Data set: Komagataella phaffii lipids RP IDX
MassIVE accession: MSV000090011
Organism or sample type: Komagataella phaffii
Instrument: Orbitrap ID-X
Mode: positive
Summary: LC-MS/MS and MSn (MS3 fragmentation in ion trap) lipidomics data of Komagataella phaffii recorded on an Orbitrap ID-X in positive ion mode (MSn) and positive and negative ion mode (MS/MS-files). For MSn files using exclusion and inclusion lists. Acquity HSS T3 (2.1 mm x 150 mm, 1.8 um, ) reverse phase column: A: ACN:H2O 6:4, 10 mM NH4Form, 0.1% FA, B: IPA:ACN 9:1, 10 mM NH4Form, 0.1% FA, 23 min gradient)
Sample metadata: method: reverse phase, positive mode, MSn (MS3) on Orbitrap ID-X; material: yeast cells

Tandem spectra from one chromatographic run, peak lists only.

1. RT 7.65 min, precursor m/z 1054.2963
221.0430 10
288.8150 12
341.2120 13
355.0150 100
355.3840 22
357.0740 9
358.7400 11
475.0770 15
503.0400 27
576.3800 17
577.0380 12
594.3570 11
664.3390 9
716.6000 12
718.6190 10
752.5410 9
778.6090 9
847.4260 14

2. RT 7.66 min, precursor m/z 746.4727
120.8910 8
133.0360 14
164.0570 27
406.7890 14
447.4490 7
460.7500 11
565.6530 11
583.2061 8
583.5361 25
600.4371 14
605.5270 61
623.0281 8
703.5601 62
711.0740 9
711.8540 7
729.6640 9
730.1350 11
746.4641 100

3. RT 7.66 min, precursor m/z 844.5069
146.8990 12
232.9511 2
571.4360 5
593.4840 45
594.5270 5
717.5010 23
718.0740 5
776.0601 2
776.5931 100
777.0900 3
777.4080 6
788.6500 2

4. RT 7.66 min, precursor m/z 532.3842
88.9930 9
165.0460 6
175.0110 12
175.8590 4
226.8280 12
233.1340 5
245.0170 6
261.0800 5
297.0240 6
328.7940 6
396.7840 11
399.6670 11
403.0880 17
403.4920 22
465.0790 5
466.3980 10
515.3680 100
515.8490 14

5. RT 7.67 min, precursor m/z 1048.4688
147.0791 17
435.9100 11
564.8740 7
571.3330 8
571.6970 10
572.7390 4
593.2770 27
593.6161 17
594.3280 6
633.7180 4
717.3030 25
768.7140 4
776.1500 7
776.5861 100
776.9610 16
778.0710 6
793.5110 6
844.4911 5

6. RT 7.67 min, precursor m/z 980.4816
132.9630 7
147.0090 9
299.0740 10
340.9430 9
354.9370 10
358.2080 10
425.0440 10
429.1071 10
593.5370 37
717.5010 38
718.4040 15
775.8530 6
776.5660 100
776.9680 6
777.4580 7
778.3980 10
845.5140 7
965.3330 7

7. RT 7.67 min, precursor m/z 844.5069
272.0894 3
277.6946 3
319.0244 3
374.9518 3
558.3760 3
584.8386 3
593.4559 3
717.4460 13
776.5193 100
844.5116 4

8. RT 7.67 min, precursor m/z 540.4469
89.0121 100
133.1190 87
201.0140 26
221.0031 19
239.1620 15
270.9290 21
315.0540 22
327.0780 69
336.8320 18
379.6941 12
409.2720 16
419.3810 14
420.0260 14
477.2901 13
489.0000 11
494.5890 19
505.3690 17
523.4570 29

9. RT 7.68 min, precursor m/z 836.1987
496.7950 4
652.9920 4
654.1930 4
697.9700 6
700.7980 6
717.4561 4
728.9100 3
768.8300 11
769.4960 29
776.5161 35
777.5071 34
778.5771 28
779.5081 5
785.1371 6
786.2111 16
786.5400 3
790.7640 4
802.2410 100

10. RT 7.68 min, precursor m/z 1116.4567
147.0250 9
289.0640 6
351.0210 5
556.5630 3
571.7930 5
573.0470 8
593.3470 29
593.9940 4
650.8700 4
717.4641 29
718.4681 13
734.4191 7
776.5760 100
778.7470 8
784.7170 4
844.4570 11
854.5790 5
862.4310 7

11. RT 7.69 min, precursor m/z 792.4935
162.8620 20
184.1211 18
243.8810 4
289.1300 5
316.8860 3
326.7680 3
452.1490 4
537.0281 5
571.5160 5
588.7450 7
609.3660 8
609.7090 13
733.4480 100
734.1980 7
776.5620 7
792.5031 79

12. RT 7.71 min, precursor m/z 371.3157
71.0290 16
73.0030 2
90.9751 2
100.9750 18
111.1050 55
129.0230 100
147.0170 49
171.1821 4
242.8281 4
259.0850 3
268.2380 4
353.2110 2
355.3560 5

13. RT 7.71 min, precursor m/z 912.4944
147.0370 3
300.8800 3
436.5320 5
444.7430 2
488.5800 4
500.2760 2
504.9490 2
571.3870 7
593.3481 37
717.5560 26
717.9810 2
718.4800 5
776.1450 5
776.6411 100
777.0781 2
777.5590 4
778.0130 2

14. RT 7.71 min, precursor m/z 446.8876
105.0550 9
106.9950 30
115.9280 14
135.9670 12
226.7560 10
242.9570 100
243.9240 7
279.1440 19
291.0920 6
296.1980 14
307.3360 8
333.1430 11

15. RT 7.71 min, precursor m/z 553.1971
148.8070 23
194.1200 24
222.9660 36
224.2360 18
281.0070 22
288.7710 23
298.1591 17
299.0610 16
310.3850 29
355.0710 80
356.1801 54
371.0890 53
372.1670 100
429.1540 31
430.0550 46
446.0390 25
446.9601 33
485.3910 15

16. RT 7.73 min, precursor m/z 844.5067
146.9610 13
431.0181 2
571.5500 7
593.5140 27
593.9080 9
594.2780 4
594.7780 6
654.6461 4
717.5130 41
775.7250 2
776.2651 10
776.6030 100
777.1780 6
777.5701 11

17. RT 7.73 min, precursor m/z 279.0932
81.0740 14
89.9880 6
148.9560 48
150.9340 14
167.0180 16
194.1860 10
195.1171 40
201.0290 8
219.0890 25
223.0100 66
233.1940 6
251.0600 100
262.0630 14

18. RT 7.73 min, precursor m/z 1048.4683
146.9331 7
352.8500 3
420.8201 3
436.6960 6
453.9160 2
480.8370 3
571.3260 6
572.4991 4
593.2220 13
593.5571 12
708.8190 2
717.4921 33
718.4570 4
776.2350 4
776.6440 100
777.3121 5
777.7110 6
838.6141 4

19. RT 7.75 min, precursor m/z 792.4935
148.9890 11
162.8830 14
183.7940 25
184.1320 9
232.8530 7
237.2340 6
248.8150 8
269.8630 15
304.9310 8
367.2190 7
378.2580 9
409.2860 8
452.8241 19
497.1681 9
609.3760 16
725.1160 5
733.3830 100
790.6700 9

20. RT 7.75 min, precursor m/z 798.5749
526.8830 11
539.0590 3
594.8540 5
662.6901 13
663.1171 5
709.7470 2
730.2411 2
730.7840 20
742.2480 3
752.5490 3
752.8880 8
754.5681 100
755.0861 3
755.3900 5
755.8130 3
776.6610 2
780.5650 6
781.1080 3

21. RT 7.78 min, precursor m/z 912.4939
146.9001 6
181.0070 2
352.8440 3
390.8740 4
403.7730 4
415.0650 4
419.0771 4
436.9510 5
510.9830 5
571.5071 19
593.4990 38
593.9400 3
594.4550 2
653.1390 2
663.8290 3
717.4870 61
776.6210 100
844.4921 7

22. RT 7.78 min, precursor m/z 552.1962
72.9270 22
105.0730 19
221.1390 40
223.1041 54
248.9960 7
280.9731 30
284.8480 15
297.1421 18
298.8800 21
314.9080 8
354.9700 70
355.3210 20
359.0431 22
371.0260 100
428.9730 33
445.1860 12
526.3040 9
535.4380 22

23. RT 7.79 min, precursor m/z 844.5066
129.0030 3
146.9510 10
243.1400 5
300.7590 3
310.6871 4
357.0620 4
504.9220 3
571.7801 13
593.3781 63
693.1180 3
717.4700 50
718.0981 2
719.9450 3
776.2910 12
776.5980 100
777.1901 16
777.7710 3
784.4891 7

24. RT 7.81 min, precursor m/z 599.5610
79.9490 5
81.0530 100
83.0510 17
85.0130 7
90.9930 23
93.0230 28
95.0681 90
96.1240 6
97.0641 9
109.0460 37
121.1000 14
133.0170 17
135.1031 21
147.0160 6
161.1690 9
174.1750 12
203.2230 7
221.1360 6

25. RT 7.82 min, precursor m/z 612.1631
220.9160 2
223.0750 47
225.0150 6
281.1000 30
284.9080 5
297.1850 30
299.0031 57
355.0510 100
355.6740 5
359.0190 3
371.0530 10
373.2310 2
430.9391 3

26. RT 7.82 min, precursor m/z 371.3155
71.0160 18
73.0940 14
91.0700 3
111.0640 64
129.0870 100
147.1060 57
185.0100 3
268.2300 5
269.2920 4
275.0310 2
285.1500 7
291.7570 2
303.1820 5
354.2760 5
355.0400 3

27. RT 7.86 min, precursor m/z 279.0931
86.8880 10
107.0470 11
136.9810 7
142.9540 9
149.0151 91
167.0031 28
189.2430 13
194.8610 16
200.9280 14
204.9300 13
219.0450 72
220.2540 16
222.9861 81
232.7330 9
251.0690 100

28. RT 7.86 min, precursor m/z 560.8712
134.1330 3
220.9040 7
243.1790 7
288.9290 100
289.8760 5
357.0680 11
425.0540 11
463.4840 3
493.1180 4

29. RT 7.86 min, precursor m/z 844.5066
147.0840 4
287.0710 7
421.4080 4
564.1160 5
571.3420 8
572.7110 12
593.2101 16
593.5330 20
604.1110 14
708.6310 7
716.0510 6
716.9040 4
717.5320 28
757.4660 5
776.1220 11
776.6790 100
777.3330 4
826.8390 6

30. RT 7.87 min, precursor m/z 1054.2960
149.0900 23
221.0620 30
224.8211 16
238.9210 12
259.1190 11
284.9580 11
299.0620 41
340.7930 17
344.9860 15
355.0390 100
358.9550 24
415.1990 9
428.9621 14
503.3100 11
572.3350 9
763.4500 15
918.4460 23
986.2410 12

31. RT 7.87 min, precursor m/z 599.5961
78.9900 16
81.0891 100
91.0280 12
93.0640 19
95.0820 94
96.0940 6
97.0950 14
105.0370 17
109.1130 44
121.0840 16
123.1000 16
133.1250 23
137.1560 7
147.1221 14
149.1440 8
153.1151 4
161.0860 12
175.1530 12

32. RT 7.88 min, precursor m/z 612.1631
223.0780 49
225.0461 7
281.0440 34
285.0670 8
297.0500 40
299.0360 47
355.0110 100
355.8340 4
371.0790 16
373.0230 3

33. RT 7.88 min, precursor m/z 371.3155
71.0360 26
83.0690 10
98.8540 4
101.0900 28
111.0601 71
129.0091 100
147.0741 70
149.0580 3
209.0220 4
235.8760 5
241.1451 8
259.2110 12
268.1260 5
269.7001 5
280.2840 6
285.9750 4
303.8720 5
355.1240 6

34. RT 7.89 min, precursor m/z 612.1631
147.1053 3
147.1125 3
147.1188 2
223.0634 44
281.0515 12
297.0822 100
299.0615 61
355.0697 96
371.1010 36
373.0803 13
505.0891 2

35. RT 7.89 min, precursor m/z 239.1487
89.0150 100
94.9770 4
107.1460 5
119.1470 8
123.1040 6
131.0940 10
133.0830 57
154.8730 6
161.0971 10
177.0650 17
203.0490 5

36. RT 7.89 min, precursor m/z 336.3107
80.9030 9
84.9130 4
89.0940 28
90.9600 26
99.0690 4
133.0550 4
151.0951 100
152.0440 5
158.8400 7
165.0670 5
165.9310 3
180.9670 6
226.0930 7
234.9580 7
300.6700 7
310.7410 3
318.6830 7
319.2320 31

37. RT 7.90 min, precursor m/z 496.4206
88.0720 6
89.0730 23
105.0761 13
177.1710 24
236.9930 8
283.1990 100
307.2550 12
360.9810 14
374.9890 11
435.0100 5

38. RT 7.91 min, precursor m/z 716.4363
250.9990 4
373.2600 11
438.0370 5
459.2050 10
460.2210 11
460.5350 4
462.0840 6
502.7840 4
512.8700 7
573.2020 7
580.6790 7
595.3190 25
644.4100 8
648.8320 21
655.2580 4
670.6901 8
681.5721 6
699.4930 100

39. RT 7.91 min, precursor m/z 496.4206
218.1020 3
253.9810 3
283.1000 65
292.8380 5
360.7880 5
375.3000 6
379.6790 4
427.8900 5
428.8680 15
450.7860 11
452.5131 5
461.4310 4
464.7840 3
478.6560 4
479.3730 100
479.8250 9
487.6750 4
488.4540 3

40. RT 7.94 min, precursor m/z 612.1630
206.9970 3
223.0901 55
225.1080 6
239.0220 2
281.0500 45
284.9961 4
297.0860 51
299.0721 67
355.0521 100
355.6951 6
370.4531 2
371.1160 26
372.2271 3
373.0431 5
400.9390 4
414.9460 3
505.2001 2

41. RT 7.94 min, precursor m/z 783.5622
95.0921 2
137.0370 2
170.0080 2
183.9900 27
184.9930 8
186.0980 8
263.1870 4
599.1780 3
599.5391 100
599.9510 25
600.6350 2

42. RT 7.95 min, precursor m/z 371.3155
97.1360 4
101.1120 26
111.0470 49
129.0660 100
134.1521 5
147.0140 50
150.9980 2
241.1150 16
241.8281 6
315.1520 2

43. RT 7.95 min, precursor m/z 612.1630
90.9526 3
223.0634 45
232.7907 4
281.0508 11
297.0821 89
299.0616 64
345.2873 4
355.0698 100
371.1010 40
373.0806 18
397.9111 4
486.3242 4
545.9308 5

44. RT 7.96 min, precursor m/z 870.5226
146.9540 11
597.4710 7
619.5610 43
620.5801 4
742.5280 2
743.5390 26
802.6500 100
803.6100 4

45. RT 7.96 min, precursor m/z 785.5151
107.9980 3
139.0760 2
150.0800 6
184.0730 11
185.0990 3
186.0881 7
188.1860 2
263.1670 4
264.0150 2
578.5890 2
592.3750 3
599.6201 11
600.5950 100
603.4100 3
619.5850 2
739.8850 3
785.5261 13

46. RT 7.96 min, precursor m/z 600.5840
78.8951 12
81.0950 100
83.0610 16
91.1221 17
93.1240 17
95.0981 72
97.0860 12
105.0590 9
107.0961 22
109.0191 41
111.1370 6
119.0970 8
123.1040 24
133.1000 15
135.1231 15
137.0940 11
149.1480 12
161.1450 6

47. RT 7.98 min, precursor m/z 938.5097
146.9971 10
597.6230 7
619.5380 35
620.0320 3
620.3920 2
743.5961 38
744.3931 3
802.5980 100
803.6600 11
870.6310 2

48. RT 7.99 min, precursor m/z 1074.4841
146.9110 14
251.1940 3
465.3080 3
472.8580 3
555.2590 2
563.1591 5
597.6050 3
619.4090 17
620.4261 5
715.5760 3
729.9330 2
743.5040 12
802.2761 8
802.6080 100
803.6801 10
870.5870 7

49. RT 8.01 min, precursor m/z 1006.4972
147.0111 7
465.1500 2
597.4781 3
619.5161 24
731.1970 3
743.4681 29
802.5820 100
803.1270 4
803.5560 10

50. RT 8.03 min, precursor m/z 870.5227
146.9050 11
597.4750 10
619.4730 44
620.4910 4
743.5291 34
744.4130 3
802.5750 100
803.5850 6

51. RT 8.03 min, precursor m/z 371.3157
71.0480 9
83.0931 3
101.0321 18
110.9980 54
129.0500 100
147.0531 40
258.9690 3
285.0380 4
299.0500 2
312.7160 2

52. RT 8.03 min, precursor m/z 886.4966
133.0000 6
163.0550 5
239.1410 5
459.2730 4
477.9390 4
597.4390 18
619.5110 14
619.8490 9
620.5391 10
635.4750 6
743.4611 9
759.3930 35
759.6940 20
760.4070 6
760.7470 6
802.5890 54
803.5520 10
818.5670 100

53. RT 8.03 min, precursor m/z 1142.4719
146.8120 14
500.3390 4
597.6390 6
619.2510 7
619.5510 12
621.5490 4
743.5961 41
744.0370 5
744.6020 6
802.6060 100
803.1530 5
803.6371 20
818.5450 4
819.7390 5
847.9700 5
864.7140 6
934.4300 6
970.8270 5

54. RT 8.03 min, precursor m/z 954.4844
147.0501 6
162.8350 15
597.4020 18
619.5490 36
619.8870 6
743.4520 17
743.7860 23
756.4280 5
759.4600 47
759.8880 19
802.5450 100
802.9050 21
803.5180 13
804.8780 5
817.4510 5
818.6120 93
819.4860 4
819.9500 7

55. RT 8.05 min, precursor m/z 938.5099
146.9621 9
597.4850 4
619.4921 27
619.9620 5
620.6920 3
621.1170 3
743.5220 27
802.2130 5
802.6270 100
803.5300 14
804.3960 3

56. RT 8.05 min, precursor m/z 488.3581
80.8800 5
89.0840 22
120.9720 16
132.9840 16
164.9900 6
177.1100 12
216.9690 10
226.9860 7
277.0130 8
316.1170 6
359.3580 38
396.0680 7
403.1960 8
429.3360 9
447.7060 12
471.3760 100
471.8590 20
488.3580 13

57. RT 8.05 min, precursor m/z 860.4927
146.9311 5
189.0270 4
502.4920 3
509.1430 3
532.2070 4
543.0470 3
597.4020 7
598.3611 7
619.5950 45
620.6420 11
672.0700 6
697.0430 4
743.5411 18
744.4910 13
802.6401 100
803.0820 4
803.4880 8
824.0380 5

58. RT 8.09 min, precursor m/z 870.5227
146.9580 8
597.5900 6
619.5521 28
743.4921 28
802.1490 3
802.6760 100
803.7040 5

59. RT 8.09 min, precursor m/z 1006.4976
146.8970 6
465.1360 2
597.5660 4
619.4250 32
743.5961 23
744.5161 4
802.5710 100
803.1530 6
803.6920 16
804.9920 2
938.6770 4

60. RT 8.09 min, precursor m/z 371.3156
70.9950 8
83.0750 3
101.0390 46
111.0800 64
117.1250 3
128.9841 100
147.0330 49
218.8291 4
223.2630 3
241.0830 4
259.2150 6
268.1270 9
281.0130 5
285.0881 3
291.0960 3
294.0220 3
354.2961 9
354.9520 12

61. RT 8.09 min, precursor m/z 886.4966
162.9570 5
175.1000 2
408.7770 2
415.4320 2
494.8790 3
564.6090 3
597.3550 3
619.3030 2
619.6061 6
743.4590 11
759.4681 38
802.5350 41
802.9520 3
803.5820 3
818.2950 7
818.6050 100
818.9710 13
850.8320 2

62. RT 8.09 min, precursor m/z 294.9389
90.9940 100
121.0500 8
123.1641 8
158.8870 54
171.1080 7
172.0550 9
204.0880 7
226.9321 19
239.2500 16
254.9380 18
266.0350 6
267.0991 10
282.7761 9

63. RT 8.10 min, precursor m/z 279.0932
56.9820 9
80.9660 26
148.9150 66
151.0140 12
167.0620 48
195.0680 70
218.9710 20
223.1761 100
233.0631 46
242.8940 11
251.0580 26

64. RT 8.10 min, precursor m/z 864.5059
133.0951 13
177.1620 6
329.8831 8
441.3230 5
500.2390 21
502.2720 12
527.2371 6
584.3030 6
586.8410 7
587.4631 100
587.9601 7
588.6010 5
597.4551 14
619.3080 5
759.6151 6
789.7051 7
803.6551 5
818.6000 37

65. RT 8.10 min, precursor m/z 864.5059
500.3850 31
502.3340 22
502.7910 4
583.9470 7
584.3350 12
586.2810 15
587.4240 10
587.7350 13
597.4820 9
743.5430 8
802.6130 7
803.9710 3
804.5780 25
805.4651 5
818.2170 6
818.6110 100
829.5920 7
847.5131 23

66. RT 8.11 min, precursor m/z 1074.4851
146.9300 8
597.3340 3
597.6640 3
601.0070 4
619.0940 3
619.6260 45
743.5931 13
802.5840 100
802.9680 5
804.6500 3
818.7040 3
870.6160 8
885.5150 4

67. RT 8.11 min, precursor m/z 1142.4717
135.1270 4
146.9670 15
465.1300 2
597.5510 3
619.4760 25
685.0620 3
743.6000 34
744.5650 3
766.0710 3
802.5931 100
803.1190 13
803.6550 24
804.0830 7
870.5580 7
938.7400 5
1006.1260 3
1006.5930 2
1072.3931 4

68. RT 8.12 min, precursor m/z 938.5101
146.9711 12
597.4840 8
619.1461 3
619.4880 42
619.9440 2
622.8750 2
743.5240 30
744.0410 3
801.4400 3
802.6600 100
803.4030 3
803.7040 7
870.8250 4

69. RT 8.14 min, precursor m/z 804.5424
89.0550 7
121.1370 7
147.0420 54
148.0081 5
466.0951 4
476.4320 4
598.5270 5
599.4680 20
599.8830 6
619.4020 13
620.4941 54
621.5130 100
622.6381 5
692.9011 4
719.4590 4
744.5160 23
745.5010 87
746.1050 8

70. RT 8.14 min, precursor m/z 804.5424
619.4561 4
620.5580 14
621.5310 42
622.4960 2
744.5720 19
745.0880 2
745.5430 100
746.6580 3
787.4880 3

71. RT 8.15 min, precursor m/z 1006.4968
146.9540 9
524.2780 2
619.4880 38
619.9711 5
696.9650 2
743.5220 18
802.2451 6
802.6481 100
803.3820 13
804.3310 2
870.5790 3

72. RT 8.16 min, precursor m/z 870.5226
146.9480 9
465.2901 2
597.6041 4
619.5770 32
621.3620 2
743.0170 2
743.5230 25
744.0390 2
744.4920 2
802.5760 100
803.0341 2
803.4360 5
803.8890 3

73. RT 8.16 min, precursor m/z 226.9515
85.0320 11
90.9431 100
103.0320 2
121.0051 4
125.9590 6
158.8810 16
163.0090 3

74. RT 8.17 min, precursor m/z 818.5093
148.9190 4
162.8690 31
222.7970 4
266.2520 5
318.3930 4
394.7470 6
597.4850 3
635.3810 10
638.7910 4
743.6260 4
759.1180 11
759.5040 100
759.8730 14
760.9180 11
761.6700 3
